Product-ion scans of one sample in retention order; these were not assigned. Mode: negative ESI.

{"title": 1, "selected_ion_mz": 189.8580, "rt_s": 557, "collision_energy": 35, "ions": {"61.9877": 4, "101.9513": 11, "143.8643": 100, "145.9406": 2, "161.8748": 25, "189.8568": 4}}

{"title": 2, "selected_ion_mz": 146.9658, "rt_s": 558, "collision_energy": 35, "ions": {"61.9879": 100, "77.8718": 4, "81.0686": 4, "83.9513": 4, "90.9481": 5, "100.9325": 12, "102.9312": 14, "102.9481": 34, "129.0374": 4}}

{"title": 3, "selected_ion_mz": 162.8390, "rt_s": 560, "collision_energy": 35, "ions": {"91.0547": 7, "118.9918": 1, "162.8382": 100}}

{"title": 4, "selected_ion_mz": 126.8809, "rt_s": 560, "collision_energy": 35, "ions": {"61.9005": 13, "86.0733": 13, "126.8803": 100}}

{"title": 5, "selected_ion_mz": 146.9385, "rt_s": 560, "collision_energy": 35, "ions": {"61.9878": 100, "100.9327": 4, "102.9314": 19, "102.9482": 24, "118.9257": 3, "121.9457": 3}}

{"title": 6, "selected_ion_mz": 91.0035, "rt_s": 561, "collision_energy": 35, "ions": {"50.4469": 77, "53.0426": 100, "53.0831": 81, "58.5334": 81, "59.2588": 84, "63.7244": 89, "72.4661": 87, "80.1641": 87, "83.8950": 82}}

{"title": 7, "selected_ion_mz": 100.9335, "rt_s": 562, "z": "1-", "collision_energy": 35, "ions": {"55.5305": 97, "83.4017": 100}}

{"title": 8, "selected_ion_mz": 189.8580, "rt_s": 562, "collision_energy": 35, "ions": {"61.9878": 3, "101.9513": 13, "143.8643": 100, "145.9403": 2, "161.8748": 25, "189.8569": 5}}

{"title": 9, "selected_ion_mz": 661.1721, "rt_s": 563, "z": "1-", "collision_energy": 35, "ions": {"512.1597": 11, "526.1780": 2, "527.1829": 6, "570.1700": 6, "571.1729": 100, "603.1628": 4}}

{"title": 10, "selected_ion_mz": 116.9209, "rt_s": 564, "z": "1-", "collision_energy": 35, "ions": {"73.0290": 7, "99.9251": 100, "100.9253": 9}}

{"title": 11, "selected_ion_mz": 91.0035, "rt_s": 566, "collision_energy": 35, "ions": {"78.5448": 100, "86.2124": 85}}

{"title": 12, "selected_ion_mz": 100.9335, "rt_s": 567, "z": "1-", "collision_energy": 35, "ions": {"56.0667": 40, "86.2075": 45, "92.7175": 43, "100.9329": 100}}

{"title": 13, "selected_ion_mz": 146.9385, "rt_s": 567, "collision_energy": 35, "ions": {"55.0609": 4, "61.9878": 100, "98.1117": 5, "100.9324": 5, "102.9313": 29, "102.9371": 5, "102.9480": 17, "125.0684": 3}}

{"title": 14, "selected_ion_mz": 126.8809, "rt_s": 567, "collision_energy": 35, "ions": {"73.0752": 35, "100.1193": 38, "104.9947": 35, "126.8801": 100}}

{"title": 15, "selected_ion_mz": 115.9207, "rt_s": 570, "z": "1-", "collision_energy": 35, "ions": {"83.9302": 3, "99.9251": 100, "115.9200": 90}}

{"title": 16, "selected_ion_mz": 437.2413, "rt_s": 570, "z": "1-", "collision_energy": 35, "ions": {"61.9879": 100}}

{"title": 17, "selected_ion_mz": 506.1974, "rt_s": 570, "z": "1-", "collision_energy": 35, "ions": {"100.9330": 100, "130.9435": 51, "309.2787": 10}}

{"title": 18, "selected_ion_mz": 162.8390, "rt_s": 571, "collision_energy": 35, "ions": {"60.9404": 3, "65.9963": 3, "91.0547": 46, "118.0293": 3, "118.9917": 9, "162.8382": 100}}

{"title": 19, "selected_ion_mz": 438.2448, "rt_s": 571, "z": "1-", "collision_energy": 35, "ions": {"61.9878": 100, "62.9848": 2}}

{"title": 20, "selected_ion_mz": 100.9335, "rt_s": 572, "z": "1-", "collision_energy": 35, "ions": {"77.0693": 100, "79.0488": 92}}

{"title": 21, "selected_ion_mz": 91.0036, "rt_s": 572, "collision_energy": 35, "ions": {"55.7921": 89, "59.3498": 86, "61.1676": 90, "64.3953": 87, "66.6101": 92, "78.0216": 99, "80.8952": 100, "85.2751": 89, "87.8131": 85}}

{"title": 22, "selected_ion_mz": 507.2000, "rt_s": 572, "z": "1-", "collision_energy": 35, "ions": {"100.9330": 100, "101.9331": 44, "130.9434": 48, "131.9433": 22, "309.2787": 5, "310.2820": 11}}

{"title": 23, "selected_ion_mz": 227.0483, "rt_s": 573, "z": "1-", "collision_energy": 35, "ions": {"78.9583": 5, "102.9879": 14, "107.1411": 4, "114.9881": 6, "117.9784": 5, "130.9829": 32, "135.0807": 10, "141.1458": 4, "152.1426": 5, "156.9956": 4, "158.9776": 23, "181.0858": 10, "183.1381": 22, "227.0470": 100}}

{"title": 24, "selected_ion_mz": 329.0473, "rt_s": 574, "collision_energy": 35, "ions": {"71.0132": 3, "94.9964": 4, "96.9920": 15, "102.9329": 7, "105.0171": 9, "127.1122": 2, "133.0117": 4, "135.0074": 3, "146.9223": 4, "152.9837": 12, "155.0137": 10, "163.0045": 6, "171.1017": 3, "175.0199": 8, "192.1147": 5, "201.1124": 5, "211.0055": 8, "220.1458": 32, "221.1536": 100, "231.0115": 13, "236.1042": 87, "270.0090": 8, "293.1745": 59, "309.0394": 10, "311.0350": 2, "329.0454": 13}}

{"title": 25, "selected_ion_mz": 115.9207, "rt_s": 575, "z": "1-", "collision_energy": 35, "ions": {"83.9302": 2, "99.9251": 100, "115.9200": 94}}

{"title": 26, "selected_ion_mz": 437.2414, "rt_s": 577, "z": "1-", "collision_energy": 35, "ions": {"61.9878": 100, "78.9585": 6, "152.9950": 11, "391.2841": 9}}

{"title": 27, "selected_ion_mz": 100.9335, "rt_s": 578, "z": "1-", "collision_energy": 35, "ions": {"50.0277": 70, "62.5119": 83, "65.5867": 100, "79.2284": 91, "94.1642": 85, "100.9330": 98}}

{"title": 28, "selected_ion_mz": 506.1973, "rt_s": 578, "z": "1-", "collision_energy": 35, "ions": {"100.9330": 100, "130.9434": 55, "309.2786": 37}}

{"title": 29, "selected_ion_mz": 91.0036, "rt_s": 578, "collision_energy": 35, "ions": {"54.7401": 90, "55.0530": 85, "57.4507": 81, "60.3203": 100, "62.5304": 92, "68.6696": 91, "71.4435": 84, "79.8348": 90}}

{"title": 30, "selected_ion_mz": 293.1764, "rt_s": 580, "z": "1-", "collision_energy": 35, "ions": {"136.0886": 9, "177.0912": 4, "192.1146": 14, "193.1588": 23, "205.1225": 5, "220.1459": 43, "221.1537": 100, "236.1043": 64, "249.1849": 8, "293.1749": 15}}

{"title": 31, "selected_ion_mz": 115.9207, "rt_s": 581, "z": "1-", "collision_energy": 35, "ions": {"99.9252": 100, "115.9200": 92}}

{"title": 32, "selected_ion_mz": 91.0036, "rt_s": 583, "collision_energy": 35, "ions": {"53.8010": 87, "55.1467": 86, "76.1883": 100, "78.3755": 92, "84.6123": 93}}

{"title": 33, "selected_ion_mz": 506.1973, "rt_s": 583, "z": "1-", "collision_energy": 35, "ions": {"100.9330": 100, "130.9434": 48, "309.2785": 40}}

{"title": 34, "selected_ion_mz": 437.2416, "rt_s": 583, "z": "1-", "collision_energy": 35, "ions": {"52.9850": 2, "61.9878": 100, "75.9576": 2, "78.9584": 11, "87.0082": 3, "152.9949": 21, "155.1181": 2, "196.0366": 4, "240.2404": 3, "283.2416": 4, "327.2311": 4, "365.2080": 2, "391.2833": 23, "405.2635": 3, "409.1398": 3}}

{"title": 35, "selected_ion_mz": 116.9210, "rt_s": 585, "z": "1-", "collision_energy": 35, "ions": {"73.0289": 3, "99.9251": 100, "100.9253": 11}}

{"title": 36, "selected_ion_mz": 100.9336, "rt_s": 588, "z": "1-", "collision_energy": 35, "ions": {"58.0654": 74, "69.8850": 62, "79.9548": 74, "100.9328": 100}}

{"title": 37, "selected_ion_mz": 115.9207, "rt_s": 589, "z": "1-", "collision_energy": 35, "ions": {"99.9251": 100, "115.9200": 93}}

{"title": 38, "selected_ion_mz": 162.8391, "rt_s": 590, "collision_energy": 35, "ions": {"51.0080": 2, "91.0547": 49, "117.9639": 2, "118.9919": 9, "162.8382": 100}}

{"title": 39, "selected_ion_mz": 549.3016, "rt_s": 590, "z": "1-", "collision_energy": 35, "ions": {"78.9585": 4, "140.0110": 3, "196.0371": 9, "197.0407": 2, "283.2631": 38, "284.2664": 100, "480.3077": 4, "481.3108": 76, "549.2988": 5}}

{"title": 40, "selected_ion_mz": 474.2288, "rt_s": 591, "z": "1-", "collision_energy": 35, "ions": {"51.0778": 7, "74.0368": 8, "100.9331": 10, "125.8725": 44, "126.8801": 9, "148.8152": 8, "204.1557": 7, "226.1189": 8, "277.1796": 23, "278.1830": 72, "285.2421": 29, "291.8137": 8, "429.1030": 15, "436.2513": 100}}

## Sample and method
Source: Homo sapiens
Mass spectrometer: Thermo Fusion Tribrid Orbitrap
Treatment: none (non-IBD control)
Clinical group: non-IBD control
Material: colon biopsy
Sample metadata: factor: Control; sample source: Biopsy; chromatography: Reversed phase; ACQUITY UPLC CSH C18 (100 x 1 mm, 1.7 um)
Study: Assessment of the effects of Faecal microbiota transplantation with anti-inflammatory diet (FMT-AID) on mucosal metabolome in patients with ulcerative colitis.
